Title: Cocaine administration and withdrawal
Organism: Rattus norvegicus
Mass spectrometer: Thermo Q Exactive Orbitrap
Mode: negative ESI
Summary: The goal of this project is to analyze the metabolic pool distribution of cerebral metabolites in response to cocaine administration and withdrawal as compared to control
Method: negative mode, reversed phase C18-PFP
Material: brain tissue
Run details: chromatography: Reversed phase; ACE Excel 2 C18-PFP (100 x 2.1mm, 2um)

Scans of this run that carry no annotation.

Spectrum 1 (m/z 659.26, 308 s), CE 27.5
<MZ>226.99 244.98 246.05 253.20 254.38 307.07 328.96 329.99 381.10 402.93 404.01 431.22 432.29 481.34 482.35 483.31 487.17 505.19 506.40 565.26 566.17 567.26 568.32</MZ>
<i>3 28 5 5 4 6 31 10 4 4 3 100 14 33 64 9 10 21 4 14 25 21 3</i>

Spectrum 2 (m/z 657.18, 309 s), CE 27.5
<MZ>245.01 246.03 253.16 254.25 328.98 381.05 403.05 481.29 482.25 565.19 566.18</MZ>
<i>31 2 13 2 49 4 8 100 22 52 10</i>

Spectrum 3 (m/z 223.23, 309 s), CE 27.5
<MZ>82.93 179.22 205.12 206.14 223.10</MZ>
<i>2 4 100 3 31</i>

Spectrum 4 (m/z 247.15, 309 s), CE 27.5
<MZ>149.08 203.14 229.20</MZ>
<i>10 100 3</i>

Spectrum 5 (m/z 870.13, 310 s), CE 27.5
<MZ>723.55 749.57 750.51 793.46 808.43</MZ>
<i>31 46 11 6 100</i>

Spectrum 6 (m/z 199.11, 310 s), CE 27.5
<MZ>199.15</MZ>
<i>100</i>

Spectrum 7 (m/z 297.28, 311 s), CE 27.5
<MZ>169.15 185.05 186.13 279.18 280.24</MZ>
<i>6 100 8 51 10</i>

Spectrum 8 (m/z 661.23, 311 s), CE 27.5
<MZ>245.05 279.29 307.01 433.26 434.39 489.34 507.30 508.32 569.19 570.31</MZ>
<i>7 2 7 100 18 9 24 6 13 2</i>

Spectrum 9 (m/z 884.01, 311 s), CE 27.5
<MZ>341.08 361.28 391.33 417.25 419.17 437.19 437.82 478.11 555.33 580.41 581.06 586.32 594.02 604.57 620.06 629.21 665.49 721.36 726.20 735.49 736.41 749.63 754.38 794.89 804.34 806.30 808.50 820.31 821.54 822.85 838.49 839.24 840.43 852.33 853.43 854.84</MZ>
<i>5 15 11 9 6 8 10 6 4 4 4 4 4 9 9 4 5 6 5 20 10 11 9 4 9 14 74 100 45 14 14 6 4 8 9 6</i>

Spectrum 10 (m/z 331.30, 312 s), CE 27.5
<MZ>313.22 314.27 331.19</MZ>
<i>100 23 5</i>

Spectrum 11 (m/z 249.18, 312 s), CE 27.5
<MZ>151.07 205.15 229.23 231.24</MZ>
<i>5 100 3 19</i>

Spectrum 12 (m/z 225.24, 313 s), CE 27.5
<MZ>207.10 225.15</MZ>
<i>5 100</i>
